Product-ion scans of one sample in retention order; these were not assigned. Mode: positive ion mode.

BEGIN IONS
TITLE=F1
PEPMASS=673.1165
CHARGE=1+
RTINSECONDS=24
315.080 999
337.062 871
381.027 255
316.084 105
135.003 104
338.065 90
204.025 89
403.008 74
199.991 60
279.057 42
203.053 41
203.077 38
132.004 33
182.043 31
END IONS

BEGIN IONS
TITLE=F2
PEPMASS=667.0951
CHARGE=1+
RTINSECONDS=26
375.009 999
315.080 792
376.013 101
316.084 90
396.991 73
353.027 38
203.054 33
135.003 31
72.081 28
331.019 26
411.017 24
505.028 22
667.098 21
405.013 21
END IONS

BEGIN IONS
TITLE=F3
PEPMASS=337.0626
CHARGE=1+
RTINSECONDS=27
337.063 999
204.025 275
279.056 162
132.004 157
203.077 149
265.065 94
175.046 93
217.002 85
138.053 76
247.066 72
217.056 64
233.051 58
221.087 55
146.019 55
END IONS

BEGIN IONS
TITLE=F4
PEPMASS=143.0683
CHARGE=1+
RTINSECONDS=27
84.960 999
102.970 167
79.018 155
88.023 98
120.981 40
56.965 29
143.068 23
END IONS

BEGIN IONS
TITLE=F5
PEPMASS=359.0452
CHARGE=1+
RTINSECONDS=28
359.046 999
269.049 579
199.991 205
287.059 166
204.025 158
301.039 117
132.004 100
257.049 87
62.982 87
239.994 77
203.011 73
255.033 73
270.052 56
138.053 52
END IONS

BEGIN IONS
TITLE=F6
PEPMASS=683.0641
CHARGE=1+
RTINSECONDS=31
315.080 999
408.984 446
72.081 281
316.083 249
353.027 239
426.995 178
683.065 91
80.948 78
495.130 55
210.050 54
606.010 52
439.912 48
389.186 48
215.126 45
END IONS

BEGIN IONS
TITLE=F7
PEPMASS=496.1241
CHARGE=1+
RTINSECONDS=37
331.045 999
353.027 690
287.055 404
225.055 195
243.065 174
305.066 171
269.045 144
332.048 143
160.061 135
56.965 81
261.075 59
132.066 39
265.047 34
293.098 27
END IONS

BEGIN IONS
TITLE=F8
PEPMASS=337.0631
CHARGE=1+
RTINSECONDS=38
337.063 999
204.025 272
132.004 174
279.057 165
203.077 151
265.065 101
175.046 94
138.053 66
233.051 64
178.009 61
217.056 60
247.066 59
146.019 57
221.087 55
END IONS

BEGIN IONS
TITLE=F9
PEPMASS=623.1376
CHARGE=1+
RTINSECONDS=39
331.045 999
287.055 411
243.065 187
225.055 151
305.066 136
332.049 108
269.045 100
261.076 48
199.076 39
288.059 37
349.057 24
END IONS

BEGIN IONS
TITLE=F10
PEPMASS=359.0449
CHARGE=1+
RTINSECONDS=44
359.045 999
269.049 426
287.059 170
199.992 149
204.025 113
301.039 104
163.034 100
257.048 89
132.004 88
255.034 71
140.069 59
62.982 59
270.052 47
315.055 26
END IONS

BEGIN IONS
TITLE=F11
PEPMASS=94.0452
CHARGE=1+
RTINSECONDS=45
71.029 999
80.035 218
72.028 137
81.033 46
62.024 29
82.014 24
67.055 23
END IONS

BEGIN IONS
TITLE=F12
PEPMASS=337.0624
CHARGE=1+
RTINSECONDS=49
337.062 999
204.025 267
279.057 143
132.004 131
203.078 104
138.053 67
175.046 60
178.009 59
233.051 57
221.087 55
217.056 50
247.067 49
146.019 48
164.030 28
END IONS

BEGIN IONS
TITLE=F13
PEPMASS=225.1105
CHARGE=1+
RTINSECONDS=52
225.110 999
104.993 961
90.977 562
203.023 290
162.008 154
116.993 140
161.970 96
84.960 91
221.034 91
185.013 81
207.101 44
143.998 40
107.049 37
132.968 35
END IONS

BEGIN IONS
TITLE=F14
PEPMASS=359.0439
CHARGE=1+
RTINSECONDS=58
359.044 999
269.049 571
199.991 211
287.060 168
183.100 151
204.024 124
301.038 115
255.033 92
140.069 86
257.049 57
132.004 49
249.061 48
62.982 43
134.019 39
END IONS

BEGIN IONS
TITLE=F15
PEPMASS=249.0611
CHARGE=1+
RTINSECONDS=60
249.061 999
136.062 118
117.988 33
118.087 11
116.071 9
END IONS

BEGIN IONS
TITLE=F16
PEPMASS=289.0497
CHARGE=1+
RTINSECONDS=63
261.055 999
279.065 310
262.058 125
192.034 111
90.977 100
249.061 92
215.050 86
243.044 72
56.965 70
174.023 57
217.065 54
84.960 44
280.069 40
220.029 34
END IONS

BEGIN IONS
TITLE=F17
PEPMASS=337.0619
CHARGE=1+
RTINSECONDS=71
337.062 999
204.025 242
132.004 138
279.056 129
203.077 105
175.046 90
138.053 68
233.051 68
247.066 56
146.019 51
221.087 51
261.046 42
217.056 39
62.982 39
END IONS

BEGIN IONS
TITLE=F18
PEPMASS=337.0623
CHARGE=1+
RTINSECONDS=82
337.062 999
204.025 275
279.057 166
203.077 145
132.004 135
178.009 77
146.019 70
175.046 69
217.056 66
247.066 59
138.053 58
233.051 51
221.088 51
164.029 24
END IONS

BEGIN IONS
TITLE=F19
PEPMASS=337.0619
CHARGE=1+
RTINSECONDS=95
337.062 999
204.025 281
279.056 149
132.004 144
175.046 81
203.077 81
233.051 60
217.056 57
247.067 56
138.053 55
221.087 35
178.008 30
146.019 23
80.948 23
END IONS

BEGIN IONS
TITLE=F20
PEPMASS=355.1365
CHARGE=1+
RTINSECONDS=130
355.137 999
308.899 25
87.044 16
322.989 16
90.977 15
89.060 15
162.055 15
331.915 14
133.086 13
267.809 12
220.935 12
215.026 11
156.168 10
173.043 10
END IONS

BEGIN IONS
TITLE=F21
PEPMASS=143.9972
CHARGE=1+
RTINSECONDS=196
79.018 999
88.023 578
84.960 407
70.013 159
56.965 117
102.970 94
81.015 73
122.020 66
90.020 54
99.044 39
98.060 37
120.981 36
97.029 25
91.028 23
END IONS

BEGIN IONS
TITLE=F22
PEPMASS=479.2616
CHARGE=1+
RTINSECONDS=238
479.262 999
316.264 27
69.034 24
228.226 19
452.042 19
209.169 17
129.055 17
116.874 17
229.957 16
67.992 14
83.908 14
56.078 13
END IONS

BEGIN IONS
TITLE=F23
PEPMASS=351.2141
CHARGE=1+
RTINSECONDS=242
351.214 999
179.034 333
237.149 84
196.061 77
178.050 71
151.039 69
80.948 64
110.006 54
201.207 47
162.055 45
82.991 45
75.023 41
50.054 39
END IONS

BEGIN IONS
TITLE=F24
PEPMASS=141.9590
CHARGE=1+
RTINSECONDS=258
79.018 999
88.023 568
70.013 173
56.965 83
97.029 25
END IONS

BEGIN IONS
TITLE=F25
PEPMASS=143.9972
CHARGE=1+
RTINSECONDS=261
79.018 999
88.023 586
70.013 141
56.965 124
84.960 104
81.015 63
121.967 45
97.029 43
98.060 33
90.020 33
99.044 33
85.040 30
100.112 29
102.970 26
END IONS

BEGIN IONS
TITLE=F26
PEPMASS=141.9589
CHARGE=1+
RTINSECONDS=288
79.018 999
88.023 560
70.013 149
56.965 81
113.964 31
97.029 29
72.937 27
END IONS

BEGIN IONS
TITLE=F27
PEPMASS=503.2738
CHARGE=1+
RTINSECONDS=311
467.298 999
468.302 273
503.274 141
460.253 45
363.290 37
81.070 21
END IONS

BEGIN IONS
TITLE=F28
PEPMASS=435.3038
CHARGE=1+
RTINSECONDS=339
218.154 999
435.309 199
219.158 138
151.112 113
57.070 32
127.112 31
71.086 29
95.086 26
149.024 25
69.070 24
109.102 24
83.086 24
81.070 24
105.070 23
END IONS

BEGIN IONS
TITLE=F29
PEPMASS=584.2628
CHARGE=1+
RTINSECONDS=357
299.139 999
286.131 215
300.143 120
227.118 48
287.135 36
271.144 31
271.108 29
211.087 24
297.124 24
298.128 23
269.105 22
END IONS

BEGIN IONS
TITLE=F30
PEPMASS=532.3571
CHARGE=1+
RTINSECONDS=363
375.172 999
375.208 462
319.110 454
431.235 350
57.070 321
376.176 260
431.271 191
487.297 183
487.334 170
376.213 168
263.047 164
319.146 138
532.356 118
432.273 68
END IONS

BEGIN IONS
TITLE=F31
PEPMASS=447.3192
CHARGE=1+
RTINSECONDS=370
447.320 999
401.313 102
250.177 89
393.760 83
89.060 81
85.101 77
284.711 74
149.133 73
57.070 70
113.891 69
135.117 67
219.007 64
83.865 57
88.998 54
END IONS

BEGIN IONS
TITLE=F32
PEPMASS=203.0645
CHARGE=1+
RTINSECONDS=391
203.065 999
162.103 58
161.082 49
136.987 35
162.066 33
121.043 32
162.078 31
163.098 31
85.029 30
60.081 30
96.055 28
77.988 26
82.005 26
153.927 25
END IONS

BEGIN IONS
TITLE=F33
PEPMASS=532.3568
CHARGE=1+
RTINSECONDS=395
375.172 999
431.235 439
319.110 374
376.176 331
57.070 241
487.297 221
263.047 205
488.301 91
532.357 84
432.237 49
105.000 42
375.148 36
320.113 32
520.606 27
END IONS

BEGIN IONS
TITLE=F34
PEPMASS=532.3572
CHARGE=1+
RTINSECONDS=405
375.172 999
319.109 422
431.235 350
376.175 316
57.070 290
532.357 263
487.297 227
263.047 214
488.300 177
432.238 171
94.860 45
83.086 45
341.062 45
232.962 42
END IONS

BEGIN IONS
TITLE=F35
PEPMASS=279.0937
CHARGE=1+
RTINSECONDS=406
279.093 999
219.057 180
149.024 119
109.101 38
152.154 33
123.911 31
121.949 29
198.235 28
63.984 26
END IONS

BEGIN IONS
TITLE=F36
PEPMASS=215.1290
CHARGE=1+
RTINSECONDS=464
80.948 999
90.977 284
215.129 257
151.941 137
133.931 76
157.026 60
102.055 42
189.088 40
174.103 31
107.967 30
151.936 29
134.072 27
175.098 25
176.106 20
END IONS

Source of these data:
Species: Mus musculus
Instrument: Q Exactive
Material: blood plasma
Time: 10 weeks
Dataset: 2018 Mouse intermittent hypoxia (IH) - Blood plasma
